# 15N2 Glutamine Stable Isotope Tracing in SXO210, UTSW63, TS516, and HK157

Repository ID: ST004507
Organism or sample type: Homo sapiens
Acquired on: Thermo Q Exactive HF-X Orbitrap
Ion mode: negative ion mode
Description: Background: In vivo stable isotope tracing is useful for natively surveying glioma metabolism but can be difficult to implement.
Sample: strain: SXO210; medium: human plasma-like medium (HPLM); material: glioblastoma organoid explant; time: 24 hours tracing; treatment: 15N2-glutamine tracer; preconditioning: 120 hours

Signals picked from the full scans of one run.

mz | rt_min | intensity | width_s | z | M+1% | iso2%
165.019 | 1.11 | 3.8e7 | 79 | 1 | 8 | -
101.061 | 1.11 | 4.9e6 | 5 | 1 | 6 | -
312.291 | 1.11 | 4.2e6 | 9 | - | - | -
282.280 | 1.11 | 3.5e6 | 6 | 1 | 15 | -
336.327 | 1.11 | 2.3e6 | 8 | - | - | -
281.335 | 1.11 | 1.5e6 | 9 | - | - | -
186.113 | 1.11 | 1.3e6 | 7 | - | - | -
311.168 | 1.13 | 1.3e8 | 10 | 1 | 18 | 4
325.184 | 1.13 | 1.1e8 | 10 | 1 | 19 | 4
339.200 | 1.13 | 7.1e7 | 11 | 1 | 20 | 4
297.153 | 1.13 | 5.3e7 | 10 | 1 | 17 | 6
303.233 | 1.13 | 5.1e7 | 11 | 1 | 22 | 2
305.248 | 1.13 | 2.5e7 | 10 | 1 | 21 | 2
421.226 | 1.13 | 1.2e7 | 9 | 1 | 21 | 5
293.179 | 1.13 | 1.2e7 | 5 | 1 | 14 | 4
327.233 | 1.13 | 8.1e6 | 10 | 1 | 25 | -
331.264 | 1.13 | 6.8e6 | 9 | 1 | 27 | -
329.248 | 1.13 | 6.1e6 | 9 | 1 | 29 | -
266.151 | 1.13 | 6.0e6 | 9 | - | - | -
309.174 | 1.13 | 5.4e6 | 10 | 1 | 21 | -
309.280 | 1.13 | 4.8e6 | 9 | 1 | 21 | -
307.264 | 1.13 | 4.8e6 | 9 | 1 | 22 | -
279.163 | 1.13 | 3.8e6 | 9 | 1 | 24 | 41
773.533 | 1.13 | 3.2e6 | 17 | - | - | -
353.200 | 1.13 | 2.9e6 | 10 | 1 | 16 | 20
307.194 | 1.13 | 2.6e6 | 9 | - | - | -
183.012 | 1.13 | 2.4e6 | 12 | - | - | -
255.243 | 1.13 | 2.4e6 | 10 | - | - | -
267.143 | 1.13 | 2.3e6 | 10 | - | - | -
367.358 | 1.13 | 2.2e6 | 8 | - | - | -
171.102 | 1.13 | 1.9e6 | 17 | - | - | -
323.168 | 1.13 | 1.6e6 | 10 | - | - | -
337.184 | 1.13 | 1.6e6 | 8 | - | - | -
321.210 | 1.13 | 1.6e6 | 10 | - | - | -
477.289 | 1.13 | 1.6e6 | 8 | - | - | -
307.158 | 1.13 | 1.5e6 | 6 | - | - | -
435.957 | 1.13 | 1.5e6 | 10 | - | - | -
239.059 | 1.13 | 1.5e6 | 12 | - | - | -
350.306 | 1.13 | 1.2e6 | 7 | - | - | -
209.085 | 1.13 | 1.1e6 | 8 | - | - | -
417.210 | 1.13 | 1.1e6 | 9 | - | - | -
195.139 | 1.13 | 1.1e6 | 12 | - | - | -
283.264 | 1.15 | 5.4e8 | 12 | 1 | 19 | 2
282.252 | 1.15 | 3.4e7 | 12 | 1 | 15 | -
279.233 | 1.15 | 2.8e7 | 14 | 1 | 20 | 7
269.248 | 1.15 | 8.0e6 | 14 | 1 | 16 | -
473.282 | 1.15 | 2.7e6 | 9 | 1 | 31 | -
225.224 | 1.15 | 2.3e6 | 5 | - | - | -
89.043 | 1.15 | 2.2e6 | 10 | - | - | -
309.153 | 1.15 | 2.0e6 | 9 | - | - | -
70.817 | 1.15 | 1.6e6 | 14 | - | - | -
397.226 | 1.15 | 1.4e6 | 8 | - | - | -
187.097 | 1.15 | 1.4e6 | 10 | - | - | -
295.137 | 1.15 | 1.4e6 | 9 | - | - | -
819.518 | 1.15 | 1.4e6 | 9 | - | - | -
353.215 | 1.15 | 1.2e6 | 11 | - | - | -
771.518 | 1.15 | 1.1e6 | 10 | - | - | -
516.029 | 1.15 | 1.1e6 | 9 | - | - | -
275.168 | 1.15 | 1.1e6 | 6 | - | - | -
251.096 | 1.15 | 1.1e6 | 9 | - | - | -
539.504 | 1.15 | 1.0e6 | 10 | - | - | -
255.233 | 1.16 | 7.3e8 | 14 | 1 | 17 | 1
253.217 | 1.16 | 2.4e7 | 16 | 1 | 15 | 20
163.061 | 1.16 | 9.6e6 | 43 | 1 | 6 | -
101.061 | 1.16 | 4.2e6 | 7 | 1 | 7 | -
302.220 | 1.16 | 2.9e6 | 15 | - | - | -
277.217 | 1.16 | 2.7e6 | 12 | 1 | 18 | -
337.205 | 1.16 | 2.4e6 | 9 | 1 | 18 | -
116.928 | 1.16 | 2.3e6 | 151 | - | - | -
332.174 | 1.16 | 2.3e6 | 10 | - | - | -
323.190 | 1.16 | 2.0e6 | 8 | - | - | -
267.233 | 1.16 | 1.9e6 | 12 | - | - | -
223.028 | 1.16 | 1.6e6 | 10 | - | - | -
381.231 | 1.16 | 1.3e6 | 10 | - | - | -
239.129 | 1.16 | 1.3e6 | 12 | - | - | -
256.159 | 1.16 | 1.2e6 | 9 | - | - | -
511.473 | 1.16 | 1.1e6 | 8 | - | - | -
277.184 | 1.16 | 1.1e6 | 10 | - | - | -
105.960 | 1.18 | 2.0e7 | 9 | - | - | -
249.153 | 1.18 | 3.6e6 | 11 | - | - | -
351.221 | 1.18 | 2.2e6 | 10 | - | - | -
251.201 | 1.18 | 1.1e6 | 11 | - | - | -
281.163 | 1.18 | 1.0e6 | 16 | - | - | -
94.981 | 1.20 | 3.7e7 | 20 | - | - | -
236.096 | 1.20 | 1.1e7 | 11 | 1 | 10 | 7
751.548 | 1.20 | 9.1e6 | 24 | - | - | -
255.308 | 1.20 | 6.3e6 | 9 | 1 | 16 | -
297.243 | 1.20 | 3.7e6 | 19 | 1 | 26 | -
776.561 | 1.20 | 2.8e6 | 24 | 1 | 56 | -
746.513 | 1.20 | 2.6e6 | 23 | 1 | 73 | -
346.033 | 1.20 | 1.4e6 | 8 | - | - | -
139.938 | 1.20 | 1.4e6 | 152 | - | - | -
301.217 | 1.22 | 1.2e7 | 18 | - | - | -
299.201 | 1.22 | 7.9e6 | 19 | 1 | 19 | -
241.217 | 1.22 | 7.4e6 | 17 | 1 | 16 | -
283.174 | 1.22 | 3.4e6 | 6 | - | - | -
775.548 | 1.22 | 3.1e6 | 21 | - | - | -
772.529 | 1.22 | 2.7e6 | 21 | - | - | -
162.982 | 1.22 | 1.1e6 | 18 | - | - | -
699.497 | 1.22 | 1.1e6 | 25 | 1 | 48 | -
284.260 | 1.22 | 1.1e6 | 5 | - | - | -
227.201 | 1.24 | 2.6e7 | 16 | 1 | 15 | -
748.529 | 1.24 | 1.0e7 | 24 | 1 | 48 | -
821.575 | 1.24 | 2.2e6 | 23 | 1 | 32 | -
255.222 | 1.24 | 1.9e6 | 17 | - | - | -
722.513 | 1.26 | 4.5e6 | 24 | 1 | 46 | -
255.310 | 1.26 | 4.3e6 | 8 | - | - | -
255.239 | 1.26 | 3.2e6 | 16 | - | - | -
819.595 | 1.26 | 2.4e6 | 23 | - | - | -
269.212 | 1.26 | 2.3e6 | 20 | 1 | 23 | -
283.354 | 1.26 | 2.3e6 | 19 | - | - | -
778.576 | 1.26 | 2.1e6 | 25 | - | - | -
844.607 | 1.26 | 1.0e6 | 22 | 1 | 71 | -
225.186 | 1.28 | 3.4e6 | 15 | - | - | -
199.170 | 1.30 | 1.1e7 | 6 | 1 | 15 | -
774.545 | 1.30 | 4.8e6 | 26 | - | - | -
752.551 | 1.30 | 1.6e6 | 23 | - | - | -
256.240 | 1.30 | 1.3e6 | 12 | - | - | -
766.539 | 1.32 | 6.3e6 | 22 | - | - | -
220.147 | 1.32 | 5.4e6 | 15 | 1 | 14 | -
764.524 | 1.32 | 2.1e6 | 20 | 1 | 40 | -
213.186 | 1.32 | 2.1e6 | 17 | - | - | -
299.259 | 1.32 | 2.0e6 | 19 | - | - | -
269.139 | 1.32 | 1.8e6 | 12 | 1 | 17 | -
257.176 | 1.32 | 1.6e6 | 14 | - | - | -
236.105 | 1.33 | 1.6e7 | 16 | 1 | 14 | -
221.154 | 1.33 | 6.1e6 | 16 | 1 | 21 | -
752.559 | 1.33 | 1.4e6 | 19 | - | - | -
750.545 | 1.35 | 1.7e7 | 25 | - | - | -
818.592 | 1.35 | 5.2e6 | 24 | - | - | -
790.539 | 1.35 | 1.3e6 | 21 | - | - | -
293.176 | 1.37 | 4.5e7 | 16 | 1 | 18 | -
94.981 | 1.37 | 3.5e7 | 5 | - | - | -
297.147 | 1.37 | 6.9e6 | 15 | 1 | 12 | -
820.571 | 1.37 | 4.4e6 | 25 | - | - | -
816.576 | 1.37 | 1.3e6 | 23 | 1 | 43 | -
235.134 | 1.37 | 1.1e6 | 11 | - | - | -
767.543 | 1.39 | 3.1e6 | 21 | 1 | 28 | -
271.228 | 1.39 | 1.5e6 | 32 | - | - | -
744.555 | 1.41 | 1.5e6 | 25 | - | - | -
742.539 | 1.43 | 1.9e6 | 22 | - | - | -
296.036 | 1.43 | 1.8e6 | 11 | - | - | -
185.154 | 1.43 | 1.7e6 | 15 | - | - | -
726.545 | 1.43 | 1.5e6 | 24 | 1 | 45 | -
135.947 | 1.43 | 1.3e6 | 8 | - | - | -
94.981 | 1.45 | 3.8e7 | 6 | - | - | -
509.288 | 1.45 | 2.8e6 | 20 | 1 | 33 | -
283.257 | 1.45 | 1.3e6 | 8 | - | - | -
716.523 | 1.45 | 1.1e6 | 26 | - | - | -
171.139 | 1.49 | 7.1e6 | 17 | 1 | 9 | -
137.940 | 1.50 | 1.1e7 | 8 | - | - | -
96.970 | 1.50 | 2.4e6 | 115 | - | - | -
94.981 | 1.52 | 4.3e7 | 11 | - | - | -
135.945 | 1.52 | 2.9e7 | 68 | - | - | -
76.970 | 1.52 | 6.1e6 | 19 | - | - | -
121.030 | 1.52 | 6.0e6 | 6 | - | - | -
146.025 | 1.52 | 2.0e6 | 12 | 1 | 8 | -
257.154 | 1.54 | 1.5e6 | 19 | 1 | 20 | -
114.936 | 1.56 | 1.7e6 | 37 | - | - | -
137.940 | 1.58 | 1.1e7 | 6 | - | - | -
236.078 | 1.58 | 2.5e6 | 12 | - | - | -
249.032 | 1.58 | 2.3e6 | 10 | 1 | 17 | -
188.111 | 1.58 | 1.1e6 | 14 | - | - | -
98.949 | 1.62 | 1.8e7 | 3 | - | - | -
157.123 | 1.62 | 1.7e7 | 12 | 1 | 8 | -
100.946 | 1.62 | 5.7e6 | 3 | - | - | -
138.019 | 1.62 | 2.6e6 | 11 | - | - | -
98.949 | 1.66 | 6.0e7 | 3 | - | - | -
885.550 | 1.66 | 2.1e7 | 17 | 1 | 52 | -
861.550 | 1.66 | 4.6e6 | 19 | 1 | 60 | -
909.550 | 1.66 | 1.6e6 | 14 | 1 | 55 | -
911.566 | 1.66 | 1.5e6 | 15 | 1 | 50 | -
913.582 | 1.66 | 1.2e6 | 14 | 1 | 64 | 23
789.613 | 1.66 | 1.1e6 | 39 | 1 | 50 | -
100.947 | 1.66 | 1.1e6 | 11 | - | - | -
834.529 | 1.67 | 1.7e7 | 20 | 1 | 64 | -
836.545 | 1.67 | 9.6e6 | 20 | 1 | 45 | -
838.561 | 1.67 | 8.6e6 | 19 | 1 | 49 | 18
812.545 | 1.67 | 7.7e6 | 22 | - | - | -
810.529 | 1.67 | 7.4e6 | 22 | 1 | 53 | -
863.566 | 1.67 | 4.2e6 | 17 | 1 | 52 | 15
193.100 | 1.67 | 2.7e6 | 10 | 1 | 8 | -
814.561 | 1.67 | 2.0e6 | 23 | 1 | 51 | -
883.534 | 1.67 | 1.9e6 | 18 | 1 | 60 | -
859.534 | 1.67 | 1.5e6 | 12 | 1 | 51 | -
761.581 | 1.67 | 1.5e6 | 30 | 1 | 44 | -
857.518 | 1.67 | 1.4e6 | 12 | 1 | 52 | -
98.949 | 1.69 | 8.5e7 | 10 | - | - | -
100.946 | 1.69 | 2.8e7 | 9 | - | - | -
221.082 | 1.69 | 7.3e6 | 3 | - | - | -
833.518 | 1.69 | 1.1e6 | 20 | - | - | -
98.949 | 1.71 | 7.9e7 | 5 | - | - | -
209.095 | 1.71 | 2.5e6 | 9 | 1 | 10 | -
813.549 | 1.75 | 3.9e6 | 23 | - | - | -
94.981 | 1.77 | 4.2e7 | 6 | - | - | -
221.082 | 1.77 | 2.0e7 | 9 | 1 | 11 | -
788.545 | 1.77 | 1.7e7 | 25 | 1 | 47 | 12
786.529 | 1.77 | 5.0e6 | 25 | 1 | 44 | -
187.134 | 1.77 | 1.0e6 | 10 | - | - | -
143.108 | 1.79 | 7.1e6 | 10 | 1 | 7 | -
